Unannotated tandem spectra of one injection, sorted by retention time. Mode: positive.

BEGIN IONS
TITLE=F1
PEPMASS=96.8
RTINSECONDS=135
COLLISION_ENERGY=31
55.2 261
69.2 508
78.7 999
79.3 688
END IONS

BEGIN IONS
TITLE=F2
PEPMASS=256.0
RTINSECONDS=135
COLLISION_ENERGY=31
239.1 999
END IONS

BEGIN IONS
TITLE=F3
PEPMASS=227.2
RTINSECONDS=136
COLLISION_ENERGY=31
100.2 67
117.2 22
209.2 999
210.3 30
END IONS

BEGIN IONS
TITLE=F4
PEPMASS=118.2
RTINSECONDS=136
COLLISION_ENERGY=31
72.1 999
100.1 27
END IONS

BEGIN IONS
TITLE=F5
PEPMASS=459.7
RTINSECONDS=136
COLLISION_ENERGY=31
156.1 570
275.5 67
304.1 45
368.2 478
377.1 181
393.7 93
394.5 67
395.2 119
406.8 55
412.4 195
413.3 78
421.7 46
426.7 88
427.3 179
437.1 44
438.3 83
440.2 77
443.2 516
446.1 512
449.7 126
450.6 999
451.3 100
END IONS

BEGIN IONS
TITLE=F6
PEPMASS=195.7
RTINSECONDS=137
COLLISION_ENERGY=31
70.2 27
89.1 35
133.1 35
137.1 30
151.0 38
153.1 23
154.1 68
164.0 999
177.1 61
178.1 75
179.0 27
END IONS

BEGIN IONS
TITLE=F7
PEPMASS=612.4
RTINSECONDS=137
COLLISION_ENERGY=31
377.2 57
451.3 87
462.3 62
480.2 50
490.3 150
508.4 171
526.7 153
549.1 85
550.3 93
551.4 105
554.7 158
556.7 185
557.8 51
560.7 201
565.4 81
566.4 90
569.6 333
574.6 130
592.1 89
594.3 363
595.1 104
600.4 999
END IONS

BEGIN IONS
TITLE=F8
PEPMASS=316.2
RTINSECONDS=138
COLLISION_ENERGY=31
102.1 999
103.2 22
115.1 31
123.1 248
128.2 33
133.0 22
184.2 64
254.9 28
END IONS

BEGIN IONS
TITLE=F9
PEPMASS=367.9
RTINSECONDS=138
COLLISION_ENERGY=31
235.9 67
269.0 77
303.8 94
350.3 30
353.4 999
354.3 41
356.6 22
END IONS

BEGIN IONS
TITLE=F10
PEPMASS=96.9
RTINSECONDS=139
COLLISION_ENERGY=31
55.2 538
67.2 27
69.2 650
79.2 999
97.0 71
END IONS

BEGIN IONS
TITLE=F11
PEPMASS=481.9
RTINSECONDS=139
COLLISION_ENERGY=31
175.1 90
241.1 55
258.2 56
306.7 64
365.1 163
373.2 112
416.3 110
422.0 127
441.3 95
442.5 122
444.2 52
448.3 103
455.3 66
456.0 83
461.2 210
461.9 142
464.2 87
467.1 999
468.0 191
470.1 529
471.0 187
476.0 155
END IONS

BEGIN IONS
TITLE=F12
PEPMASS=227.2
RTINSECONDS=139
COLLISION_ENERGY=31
100.2 57
117.2 22
209.2 999
210.1 28
END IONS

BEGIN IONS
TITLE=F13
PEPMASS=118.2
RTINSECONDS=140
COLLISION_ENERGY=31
72.1 999
100.1 28
END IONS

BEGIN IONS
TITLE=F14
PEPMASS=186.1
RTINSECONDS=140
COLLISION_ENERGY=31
85.3 84
110.1 577
111.2 75
117.0 86
123.1 222
126.1 74
129.2 76
138.1 55
139.1 221
140.1 87
141.2 80
143.1 94
149.1 97
151.1 116
154.1 74
157.1 218
158.2 58
167.1 966
168.2 491
169.1 999
170.1 289
171.3 100
END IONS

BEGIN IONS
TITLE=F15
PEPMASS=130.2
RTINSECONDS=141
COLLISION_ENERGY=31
57.1 155
74.1 999
75.2 35
84.2 24
112.1 36
130.2 488
END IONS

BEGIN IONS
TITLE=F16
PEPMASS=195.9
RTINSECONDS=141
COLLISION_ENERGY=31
89.2 27
133.1 24
151.1 28
152.1 39
153.1 136
154.1 39
163.9 999
167.1 28
177.1 60
178.1 68
END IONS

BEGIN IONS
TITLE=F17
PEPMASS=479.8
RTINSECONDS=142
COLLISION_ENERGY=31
215.2 273
306.0 385
319.7 264
363.9 245
368.5 298
369.6 313
376.3 326
377.0 373
388.9 263
396.1 180
409.2 165
415.3 632
420.8 367
425.9 396
426.8 486
454.0 213
459.7 185
461.0 437
462.1 195
466.8 177
469.4 171
471.1 999
END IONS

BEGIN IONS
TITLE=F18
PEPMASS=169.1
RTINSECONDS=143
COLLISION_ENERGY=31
107.2 87
109.2 46
111.2 27
122.3 21
123.1 191
125.1 27
137.0 211
140.2 51
141.1 340
150.4 163
151.1 999
152.2 63
END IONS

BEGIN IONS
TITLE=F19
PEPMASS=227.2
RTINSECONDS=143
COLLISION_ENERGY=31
100.2 60
209.2 999
210.2 31
END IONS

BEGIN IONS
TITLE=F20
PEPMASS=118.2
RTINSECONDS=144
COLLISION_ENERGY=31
72.1 999
100.1 29
END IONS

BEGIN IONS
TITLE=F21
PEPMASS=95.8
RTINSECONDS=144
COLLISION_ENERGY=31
63.2 158
67.2 999
68.1 143
69.2 52
75.0 98
81.3 260
END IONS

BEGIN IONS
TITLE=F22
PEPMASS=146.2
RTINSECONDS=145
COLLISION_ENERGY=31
85.1 999
86.1 165
99.1 95
100.1 49
103.1 44
118.1 29
127.1 659
128.1 162
129.1 71
146.1 36
END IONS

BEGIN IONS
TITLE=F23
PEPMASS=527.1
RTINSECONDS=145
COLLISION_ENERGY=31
156.1 23
423.4 48
441.3 48
449.3 20
475.4 70
481.2 48
483.9 62
490.3 52
508.3 28
509.2 26
515.0 999
END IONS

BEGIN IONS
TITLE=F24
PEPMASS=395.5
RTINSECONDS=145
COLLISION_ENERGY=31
153.1 57
156.2 113
157.2 28
175.6 48
225.3 656
264.6 34
275.0 165
293.2 31
310.3 46
314.2 50
315.2 123
332.2 169
350.2 999
351.3 129
357.7 47
362.1 114
363.1 36
368.1 36
371.4 39
376.2 134
377.1 113
386.5 249
END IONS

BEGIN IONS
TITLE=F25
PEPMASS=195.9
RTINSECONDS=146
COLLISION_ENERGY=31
133.1 24
151.1 26
154.1 29
163.9 999
177.1 53
178.1 63
179.0 24
END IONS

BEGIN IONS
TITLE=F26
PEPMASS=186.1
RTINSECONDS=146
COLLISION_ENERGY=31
85.2 67
110.2 496
111.1 51
123.1 209
125.1 44
126.1 95
138.2 59
139.1 172
140.1 93
141.1 50
142.2 61
143.0 57
149.2 108
151.1 135
153.1 60
154.0 55
157.1 194
159.2 61
167.1 967
168.3 599
169.1 999
170.1 261
END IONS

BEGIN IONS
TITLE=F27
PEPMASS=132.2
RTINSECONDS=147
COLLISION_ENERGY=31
86.1 999
END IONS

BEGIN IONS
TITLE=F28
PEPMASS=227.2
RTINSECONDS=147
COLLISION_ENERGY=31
100.1 43
209.2 999
210.2 21
END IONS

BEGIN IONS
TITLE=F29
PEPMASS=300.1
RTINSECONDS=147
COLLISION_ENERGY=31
283.3 999
END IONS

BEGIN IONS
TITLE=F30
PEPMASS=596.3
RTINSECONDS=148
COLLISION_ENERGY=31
341.3 26
394.9 21
403.9 50
438.5 44
443.6 37
452.4 185
460.6 999
479.0 43
488.0 513
489.0 58
493.0 122
501.8 669
502.6 267
526.0 256
527.2 30
574.3 21
575.3 20
583.2 23
584.0 33
END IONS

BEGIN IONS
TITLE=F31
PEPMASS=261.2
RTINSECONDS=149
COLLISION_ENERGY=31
86.1 284
132.1 999
198.1 40
243.1 59
244.1 271
END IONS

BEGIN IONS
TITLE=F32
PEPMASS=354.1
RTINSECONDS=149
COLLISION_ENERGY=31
178.1 118
236.0 28
251.2 36
279.0 49
291.1 47
297.1 61
308.1 999
309.1 96
318.1 43
319.1 49
336.1 78
337.1 434
338.1 45
END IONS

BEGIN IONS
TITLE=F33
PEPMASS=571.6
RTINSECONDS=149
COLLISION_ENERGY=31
341.3 25
354.1 41
394.1 33
402.8 126
429.5 49
438.4 490
439.5 50
443.2 59
443.9 121
452.4 976
453.4 80
460.5 999
461.3 135
525.9 212
527.1 30
550.4 24
END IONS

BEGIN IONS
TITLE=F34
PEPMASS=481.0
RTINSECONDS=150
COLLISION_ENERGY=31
226.2 37
248.1 112
251.1 36
266.1 184
341.3 34
351.3 76
379.1 215
380.2 40
389.6 44
406.9 35
413.2 63
416.0 49
418.9 151
422.9 156
432.2 672
438.2 999
440.2 119
451.4 98
455.8 684
461.8 35
469.2 490
470.1 35
END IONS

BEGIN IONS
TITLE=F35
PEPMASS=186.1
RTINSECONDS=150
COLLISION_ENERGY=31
85.2 51
110.1 647
111.2 103
123.2 187
125.2 79
126.2 117
127.2 148
139.2 161
140.1 138
141.1 97
143.1 106
149.2 122
151.2 91
153.1 64
154.0 55
157.1 262
158.1 90
159.1 53
167.1 999
168.2 442
169.1 901
170.1 217
END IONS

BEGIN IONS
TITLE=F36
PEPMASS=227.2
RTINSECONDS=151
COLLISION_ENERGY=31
100.1 62
117.2 22
209.2 999
210.2 27
END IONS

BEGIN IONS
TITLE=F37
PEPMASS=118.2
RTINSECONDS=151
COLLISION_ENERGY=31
72.1 999
END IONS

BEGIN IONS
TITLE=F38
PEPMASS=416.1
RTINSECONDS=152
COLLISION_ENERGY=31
343.1 45
398.4 119
399.1 999
END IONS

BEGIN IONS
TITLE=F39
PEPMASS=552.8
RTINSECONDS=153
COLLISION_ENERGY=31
156.2 27
165.2 82
242.1 132
243.1 22
259.1 275
260.2 42
276.1 999
277.2 127
438.5 45
483.9 334
484.5 70
511.4 121
515.8 105
534.1 23
539.4 44
540.4 38
543.8 671
544.5 83
END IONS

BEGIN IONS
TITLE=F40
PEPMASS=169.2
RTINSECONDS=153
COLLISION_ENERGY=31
151.1 999
152.2 140
END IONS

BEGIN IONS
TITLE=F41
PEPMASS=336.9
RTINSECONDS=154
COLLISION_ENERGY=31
188.1 60
204.2 33
212.3 35
264.1 40
266.1 50
274.2 40
277.5 86
278.2 103
290.1 120
291.2 140
292.2 139
293.2 75
294.1 92
295.2 999
296.1 55
302.2 33
305.2 42
309.2 97
310.1 141
318.1 79
319.2 262
320.2 164
END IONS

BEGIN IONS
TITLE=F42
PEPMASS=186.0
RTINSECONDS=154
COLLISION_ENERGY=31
110.1 999
111.1 88
139.2 31
140.2 24
157.0 54
167.0 365
168.2 81
169.1 61
170.0 25
END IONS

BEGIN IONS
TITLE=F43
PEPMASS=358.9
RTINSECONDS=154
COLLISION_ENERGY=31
190.1 982
191.1 999
328.1 61
329.1 166
330.2 63
340.3 74
341.2 313
342.2 208
346.9 24
359.2 42
END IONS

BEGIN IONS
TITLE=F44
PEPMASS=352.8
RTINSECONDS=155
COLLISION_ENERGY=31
123.1 101
162.1 151
202.2 182
203.1 72
213.0 77
214.1 345
215.1 345
216.0 206
232.1 114
234.1 68
279.1 99
281.5 107
293.5 85
294.1 424
295.2 68
308.2 77
309.1 109
311.2 999
333.2 90
334.1 169
335.2 274
336.3 71
END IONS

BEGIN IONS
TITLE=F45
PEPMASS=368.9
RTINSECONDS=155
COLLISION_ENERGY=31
110.2 44
185.1 999
269.3 35
275.3 26
281.1 79
295.2 31
296.5 31
300.7 22
307.2 23
309.2 23
310.2 26
324.3 113
333.3 21
338.2 89
339.3 43
340.1 46
341.2 142
350.1 20
352.2 69
353.5 51
358.3 33
END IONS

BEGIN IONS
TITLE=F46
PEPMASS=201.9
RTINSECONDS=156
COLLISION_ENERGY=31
111.1 28
129.1 81
142.2 54
143.2 92
155.1 31
156.0 67
157.0 46
159.1 999
160.2 125
169.0 36
173.2 22
174.2 35
175.1 29
183.1 186
184.1 308
185.1 60
END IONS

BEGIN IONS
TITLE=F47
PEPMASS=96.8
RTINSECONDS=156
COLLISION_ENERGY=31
55.1 261
69.0 862
79.1 999
82.2 45
96.9 95
END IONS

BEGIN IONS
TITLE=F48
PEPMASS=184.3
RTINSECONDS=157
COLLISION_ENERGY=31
109.1 98
110.1 999
156.9 21
166.3 43
167.2 271
END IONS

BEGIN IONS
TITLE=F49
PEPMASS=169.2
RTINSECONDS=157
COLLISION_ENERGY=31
150.2 157
151.1 999
END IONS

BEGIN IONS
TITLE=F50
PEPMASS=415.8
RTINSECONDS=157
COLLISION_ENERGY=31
223.1 54
225.2 69
281.3 50
327.1 85
340.1 95
342.0 62
343.1 72
355.2 97
356.1 438
357.1 220
367.7 48
369.2 56
370.2 66
371.2 84
372.2 49
380.6 56
385.4 114
389.0 59
396.1 71
397.1 248
398.2 704
399.1 999
END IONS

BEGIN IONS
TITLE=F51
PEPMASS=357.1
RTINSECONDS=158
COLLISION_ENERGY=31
340.1 999
END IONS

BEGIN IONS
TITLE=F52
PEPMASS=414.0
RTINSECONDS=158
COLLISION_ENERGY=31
156.2 85
180.4 43
328.1 118
337.1 71
338.1 55
339.6 64
340.2 70
355.1 999
356.4 54
357.4 57
358.4 65
366.7 55
367.3 235
368.4 141
369.3 241
370.9 112
379.8 58
395.4 257
396.1 298
397.2 345
399.2 54
414.3 66
END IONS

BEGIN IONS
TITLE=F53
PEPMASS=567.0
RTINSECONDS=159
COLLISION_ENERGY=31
177.1 65
205.1 47
333.1 53
483.7 30
507.0 36
511.6 999
515.8 207
549.1 70
552.5 28
558.0 75
END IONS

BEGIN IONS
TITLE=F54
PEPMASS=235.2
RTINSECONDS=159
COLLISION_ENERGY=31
86.1 999
87.1 38
END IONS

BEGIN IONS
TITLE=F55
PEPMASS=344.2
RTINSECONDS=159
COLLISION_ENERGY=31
327.1 999
END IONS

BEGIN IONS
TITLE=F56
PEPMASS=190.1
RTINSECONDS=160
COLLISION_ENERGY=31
144.1 72
172.0 999
173.1 82
190.1 228
END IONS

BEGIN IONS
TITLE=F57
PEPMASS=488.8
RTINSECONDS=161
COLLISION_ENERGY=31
156.2 52
165.2 174
242.2 97
259.2 460
260.2 41
276.1 999
277.2 175
384.3 26
416.2 21
419.7 45
423.5 25
427.3 21
435.2 21
440.9 80
447.3 41
449.3 65
454.8 26
470.4 38
475.3 68
477.8 48
479.8 426
480.9 23
END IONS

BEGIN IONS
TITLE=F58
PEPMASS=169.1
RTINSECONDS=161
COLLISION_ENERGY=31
150.2 204
151.1 999
152.1 29
END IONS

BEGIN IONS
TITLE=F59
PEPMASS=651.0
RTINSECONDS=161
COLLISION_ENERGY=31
242.1 23
259.1 98
276.0 281
277.2 48
536.1 29
553.0 39
553.7 90
559.3 999
592.6 25
596.4 36
605.6 35
639.3 210
640.3 25
END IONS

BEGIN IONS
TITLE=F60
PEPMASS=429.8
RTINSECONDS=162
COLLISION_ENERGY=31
228.3 42
237.2 73
286.9 256
301.2 23
343.9 200
345.3 602
346.3 69
349.6 72
358.3 185
385.7 87
390.4 49
393.9 184
399.0 259
399.9 106
407.9 999
418.3 131
END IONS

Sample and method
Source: Rattus norvegicus
Instrument: Thermo Q Exactive Orbitrap
Material: brain tissue
Method: positive mode, reversed phase C18-PFP
Sample: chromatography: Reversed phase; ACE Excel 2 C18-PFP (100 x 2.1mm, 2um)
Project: Cocaine administration and withdrawal
Repository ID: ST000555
